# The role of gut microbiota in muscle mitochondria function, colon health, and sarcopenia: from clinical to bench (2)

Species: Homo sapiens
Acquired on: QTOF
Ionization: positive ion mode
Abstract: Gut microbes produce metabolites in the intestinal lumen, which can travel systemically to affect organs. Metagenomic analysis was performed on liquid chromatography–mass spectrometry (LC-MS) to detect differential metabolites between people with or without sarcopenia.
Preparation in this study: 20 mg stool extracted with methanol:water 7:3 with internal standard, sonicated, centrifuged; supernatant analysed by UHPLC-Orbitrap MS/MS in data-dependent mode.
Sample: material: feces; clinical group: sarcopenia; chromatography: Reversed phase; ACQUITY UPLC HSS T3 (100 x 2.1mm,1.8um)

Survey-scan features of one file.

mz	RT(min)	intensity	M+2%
236.1	2.18	4.1e2	-
297.1	2.18	1.4e3	-
72.1	2.18	8.5e2	-
417.1	2.18	7.7e2	-
389.2	2.18	7.5e2	-
292.1	2.18	5.9e2	-
239.1	2.18	4.7e2	-
241.0	2.18	2.8e2	-
182.1	2.19	3.8e2	-
97.0	2.19	2.6e2	-
126.0	2.20	4.9e2	-
108.0	2.20	2.8e2	-
196.1	2.21	7.9e2	-
57.0	2.21	4.6e2	-
220.1	2.22	1.7e3	-
185.1	2.22	1.4e3	-
241.0	2.22	1.3e3	-
141.0	2.22	6.9e2	-
94.0	2.22	4.0e2	-
219.0	2.22	3.9e2	-
255.1	2.23	1.9e3	-
322.2	2.23	1.6e3	-
195.1	2.23	9.4e2	-
175.1	2.23	8.8e2	-
148.1	2.23	8.2e2	-
277.1	2.23	6.5e2	-
81.0	2.23	2.7e2	-
276.1	2.23	1.7e3	-
88.0	2.23	2.8e2	-
86.1	2.24	1.2e3	-
209.1	2.24	9.2e2	-
265.2	2.24	8.9e2	-
81.1	2.24	5.0e2	-
157.1	2.24	4.5e2	-
166.1	2.24	3.7e2	-
84.1	2.24	3.6e2	-
169.0	2.24	3.6e2	-
207.1	2.25	1.4e3	-
236.1	2.25	5.3e2	-
267.1	2.25	4.6e2	-
197.1	2.25	3.4e2	-
126.1	2.26	1.9e3	-
501.2	2.26	1.6e3	-
496.2	2.26	4.1e2	-
57.0	2.26	3.8e2	-
216.0	2.26	3.1e2	-
280.2	2.26	2.9e2	-
213.1	2.26	2.5e2	-
230.0	2.27	1.5e3	-
288.1	2.27	7.6e2	-
190.0	2.27	7.4e2	-
116.1	2.27	5.6e2	-
143.1	2.27	5.0e2	-
246.0	2.28	5.9e2	-
206.0	2.28	5.0e2	-
144.0	2.28	4.0e2	-
321.0	2.28	3.2e2	-
225.1	2.28	7.9e2	-
259.2	2.28	6.6e2	-
259.2	2.28	5.3e2	-
240.1	2.28	5.1e2	-
222.1	2.28	4.7e2	-
233.1	2.28	3.7e2	-
264.2	2.29	8.9e2	-
182.1	2.29	7.8e2	-
91.0	2.29	3.7e2	-
129.0	2.29	2.5e2	-
171.0	2.30	7.3e2	-
293.2	2.30	6.2e2	-
173.1	2.30	5.2e2	-
455.1	2.30	4.3e2	-
165.1	2.30	3.8e2	-
229.2	2.31	2.0e3	-
105.1	2.31	1.4e3	-
253.1	2.31	1.1e3	-
336.2	2.31	4.8e2	-
94.0	2.31	3.0e2	-
211.1	2.32	1.5e3	-
192.1	2.32	7.8e2	-
122.1	2.32	7.4e2	-
137.1	2.32	6.8e2	-
385.1	2.32	6.7e2	-
222.1	2.32	6.2e2	-
224.1	2.32	4.6e2	-
214.1	2.32	4.5e2	-
108.0	2.32	3.1e2	-
290.1	2.33	8.5e2	-
153.1	2.33	6.6e2	-
132.1	2.33	4.7e2	-
193.1	2.33	4.7e2	-
183.1	2.33	3.2e2	-
421.2	2.33	1.7e3	-
323.2	2.33	1.7e3	-
252.2	2.33	1.1e3	-
143.0	2.33	1.0e3	-
187.2	2.33	9.6e2	-
378.1	2.33	7.4e2	-
117.1	2.33	6.7e2	-
451.2	2.33	6.5e2	-
311.1	2.33	3.5e2	-
150.1	2.34	1.2e3	-
341.0	2.34	1.1e3	-
155.0	2.34	1.1e3	-
295.2	2.34	1.0e3	-
174.1	2.34	8.8e2	-
255.1	2.34	5.2e2	-
203.1	2.34	4.5e2	-
136.1	2.34	4.3e2	-
430.2	2.34	3.4e2	-
223.1	2.34	3.3e2	-
79.1	2.34	3.1e2	-
186.0	2.34	2.7e2	-
322.2	2.35	1.6e3	-
473.1	2.35	1.5e3	-
143.0	2.35	1.1e3	-
407.2	2.35	1.1e3	-
109.0	2.35	1.0e3	-
260.1	2.35	9.1e2	-
218.1	2.35	8.1e2	-
81.0	2.35	6.5e2	-
181.1	2.35	4.3e2	-
380.2	2.35	4.1e2	-
165.1	2.35	4.1e2	-
151.1	2.35	3.6e2	-
251.1	2.35	3.5e2	-
191.1	2.36	1.3e3	-
164.1	2.36	5.5e2	-
253.1	2.36	5.2e2	-
287.2	2.37	5.3e2	-
355.2	2.37	3.3e2	-
245.1	2.38	1.6e3	-
146.1	2.38	1.5e3	-
267.1	2.38	1.1e3	-
153.1	2.38	8.0e2	-
133.1	2.38	7.2e2	-
118.1	2.38	7.0e2	-
250.1	2.38	3.7e2	-
227.1	2.38	3.4e2	-
310.1	2.38	3.3e2	-
159.1	2.38	9.8e2	-
130.1	2.38	7.4e2	-
132.1	2.38	6.1e2	-
89.1	2.38	5.7e2	-
359.2	2.38	4.8e2	-
237.1	2.38	4.5e2	-
243.0	2.38	3.3e2	-
303.1	2.38	3.1e2	-
701.3	2.38	2.8e2	-
146.1	2.39	1.2e3	-
286.1	2.39	9.5e2	-
72.1	2.39	6.5e2	-
136.1	2.39	5.0e2	-
227.1	2.39	3.6e2	-
69.5	2.39	3.2e2	-
86.1	2.40	1.1e3	-
112.1	2.40	4.6e2	-
94.0	2.40	3.7e2	-
158.1	2.40	3.2e2	-
95.1	2.41	7.7e2	-
213.1	2.41	4.6e2	-
171.0	2.41	4.3e2	-
185.0	2.41	3.6e2	-
209.1	2.42	1.2e3	-
354.2	2.42	9.8e2	-
300.7	2.42	5.3e2	-
195.1	2.42	5.2e2	-
367.1	2.42	4.5e2	-
97.0	2.42	3.0e2	-
214.1	2.42	3.0e2	-
230.1	2.43	7.5e2	-
119.1	2.43	5.9e2	-
91.1	2.43	4.8e2	-
299.1	2.43	3.8e2	-
430.2	2.44	1.8e3	-
234.1	2.44	1.2e3	-
195.1	2.44	9.4e2	-
297.2	2.44	8.3e2	-
411.3	2.44	7.6e2	-
255.2	2.44	5.7e2	-
127.1	2.44	5.5e2	-
325.2	2.44	4.3e2	-
84.1	2.44	3.5e2	-
347.1	2.45	9.0e2	-
435.2	2.45	7.7e2	-
309.1	2.45	5.0e2	-
197.1	2.45	4.1e2	-
101.0	2.45	3.1e2	-
111.1	2.45	2.8e2	-
293.1	2.46	1.2e3	-
155.1	2.46	6.5e2	-
356.1	2.46	3.5e2	-
109.1	2.46	3.4e2	-
249.1	2.47	1.4e3	-
311.2	2.47	1.1e3	-
113.0	2.47	5.8e2	-
171.1	2.47	4.1e2	-
255.2	2.48	6.8e2	-
475.1	2.48	6.1e2	-
259.1	2.48	4.0e2	-
474.1	2.48	3.2e2	-
454.2	2.48	1.1e3	-
185.1	2.48	7.1e2	-
224.1	2.48	6.3e2	-
401.1	2.48	5.8e2	-
324.6	2.48	5.6e2	-
241.1	2.48	5.2e2	-
170.2	2.49	1.7e3	-
192.1	2.49	4.4e2	-
136.1	2.50	1.5e3	-
350.2	2.50	9.5e2	-
160.1	2.50	7.2e2	-
281.1	2.50	7.2e2	-
385.1	2.50	6.7e2	-
323.2	2.50	5.4e2	-
466.2	2.50	4.1e2	-
165.1	2.50	3.2e2	-
380.1	2.51	5.5e2	-
295.2	2.51	4.5e2	-
125.0	2.51	4.4e2	-
147.1	2.51	4.0e2	-
178.1	2.52	1.0e3	-
258.2	2.52	4.4e2	-
393.2	2.52	3.6e2	-
174.1	2.53	1.1e3	-
191.0	2.53	4.2e2	-
237.1	2.53	3.5e2	-
81.1	2.53	8.7e2	-
251.1	2.53	5.6e2	-
199.1	2.53	5.6e2	-
395.2	2.53	4.8e2	-
272.9	2.53	3.9e2	-
85.1	2.53	3.4e2	-
136.1	2.54	1.8e3	-
160.1	2.54	7.1e2	-
263.1	2.54	4.4e2	-
125.0	2.54	3.7e2	-
417.1	2.54	3.4e2	-
123.1	2.54	3.3e2	-
265.2	2.55	1.1e3	-
211.1	2.55	8.7e2	-
450.2	2.55	6.7e2	-
264.2	2.55	6.1e2	-
71.0	2.55	4.6e2	-
239.1	2.55	4.0e2	-
109.1	2.55	3.5e2	-
243.1	2.55	3.0e2	-
153.1	2.56	1.1e3	-
196.1	2.56	1.1e3	-
190.0	2.56	8.1e2	-
127.1	2.56	7.2e2	-
539.2	2.56	6.7e2	-
316.2	2.56	4.6e2	-
167.1	2.56	3.8e2	-
93.1	2.56	3.8e2	-
130.1	2.56	3.6e2	-
74.9	2.56	3.1e2	-
151.1	2.57	7.6e2	-
253.1	2.57	5.8e2	-
120.1	2.57	3.5e2	-
439.1	2.57	3.1e2	-
223.1	2.57	2.9e2	-
97.0	2.58	3.8e2	-
235.1	2.58	3.3e2	-
156.1	2.59	1.3e3	-
183.1	2.59	1.1e3	-
306.1	2.59	9.9e2	-
137.1	2.59	8.0e2	-
154.1	2.59	7.2e2	-
411.3	2.59	5.0e2	-
195.1	2.59	4.8e2	-
125.0	2.59	4.5e2	-
435.2	2.59	4.1e2	-
108.0	2.59	3.5e2	-
130.1	2.59	3.3e2	-
238.1	2.60	1.9e3	26
260.1	2.60	9.4e2	-
114.1	2.60	4.9e2	-
135.1	2.60	4.8e2	-
185.1	2.60	3.3e2	-
259.9	2.60	2.8e2	-
245.2	2.61	1.3e3	-
314.2	2.61	1.2e3	-
158.1	2.61	1.2e3	-
350.2	2.61	8.4e2	-
140.1	2.61	4.8e2	-
308.1	2.61	4.3e2	-
207.1	2.62	1.9e3	-
268.2	2.62	7.1e2	-
154.1	2.62	4.1e2	-
479.2	2.62	3.4e2	-
227.1	2.62	4.5e2	-
167.1	2.62	3.2e2	-
116.0	2.62	2.5e2	-
91.1	2.63	3.5e2	-
155.1	2.64	1.1e3	-
141.0	2.64	6.8e2	-
245.2	2.64	5.8e2	-
91.0	2.64	4.2e2	-
189.1	2.65	1.9e3	-
280.1	2.65	1.9e3	-
162.6	2.65	1.8e3	-
119.1	2.65	7.9e2	-
287.2	2.65	7.9e2	-
280.6	2.65	6.7e2	-
381.2	2.65	5.3e2	-
127.1	2.65	4.4e2	-
200.1	2.65	4.3e2	-
148.1	2.65	3.4e2	-
416.2	2.66	1.5e3	-
437.1	2.66	7.0e2	-
89.1	2.66	5.7e2	-
162.1	2.66	5.7e2	-
205.1	2.66	5.3e2	-
133.1	2.66	4.0e2	-
138.1	2.66	3.1e2	-
155.1	2.67	1.5e3	-
223.1	2.67	5.2e2	-
108.0	2.67	3.6e2	-
183.1	2.68	1.4e3	-
298.2	2.68	1.0e3	-
126.0	2.68	4.0e2	-
327.0	2.69	6.8e2	-
309.0	2.69	4.6e2	-
243.1	2.70	3.4e2	-
141.1	2.71	4.7e2	-
86.1	2.72	1.8e3	-
128.1	2.72	8.1e2	-
97.1	2.72	3.6e2	-
260.1	2.72	3.1e2	-
57.0	2.72	3.0e2	-
213.2	2.72	1.4e3	-
183.1	2.72	1.1e3	-
239.1	2.72	4.4e2	-
259.1	2.72	2.7e2	-
189.1	2.73	9.4e2	-
146.1	2.73	5.9e2	-
130.1	2.73	3.8e2	-
311.1	2.73	3.4e2	-
288.2	2.73	3.4e2	-
460.3	2.73	3.4e2	-
260.1	2.74	1.1e3	-
449.2	2.74	1.0e3	-
281.1	2.74	6.5e2	-
278.1	2.74	5.2e2	-
218.1	2.74	4.2e2	-
395.2	2.74	3.0e2	-
180.1	2.75	4.4e2	-
332.0	2.75	3.0e2	-
180.1	2.76	1.1e3	-
529.2	2.76	9.5e2	-
188.1	2.76	5.6e2	-
167.1	2.76	4.9e2	-
127.1	2.76	4.6e2	-
378.1	2.76	3.9e2	-
152.0	2.76	3.7e2	-
120.1	2.77	1.4e3	-
143.0	2.77	1.3e3	-
253.1	2.77	7.7e2	-
251.1	2.77	6.4e2	-
241.1	2.77	4.8e2	-
315.1	2.77	3.7e2	-
241.1	2.77	3.7e2	-
232.1	2.77	3.1e2	-
107.1	2.77	2.7e2	-
184.1	2.77	6.7e2	-
141.1	2.77	6.2e2	-
210.1	2.77	6.0e2	-
237.1	2.77	5.4e2	-
269.1	2.77	4.9e2	-
515.2	2.77	4.5e2	-
367.1	2.78	1.7e3	-
95.0	2.78	8.8e2	-
471.2	2.78	6.6e2	-
113.0	2.78	4.6e2	-
209.2	2.78	4.6e2	-
155.1	2.78	4.2e2	-
85.0	2.78	3.6e2	-
239.1	2.78	3.0e2	-
418.2	2.79	1.7e3	-
423.1	2.79	1.4e3	-
211.1	2.79	1.2e3	-
165.1	2.79	4.9e2	-
93.1	2.79	3.7e2	-
439.1	2.79	3.0e2	-
235.1	2.79	2.9e2	-
290.1	2.80	1.8e3	-
153.1	2.80	1.1e3	-
144.1	2.80	1.0e3	-
221.0	2.80	5.5e2	-
95.1	2.80	5.5e2	-
97.1	2.80	5.1e2	-
311.2	2.81	1.9e3	-
573.3	2.81	4.6e2	-
83.0	2.81	3.1e2	-
283.1	2.81	2.7e2	-
310.1	2.82	6.1e2	-
493.2	2.82	4.2e2	-
431.2	2.82	3.3e2	-
91.0	2.82	3.0e2	-
435.2	2.82	1.1e3	-
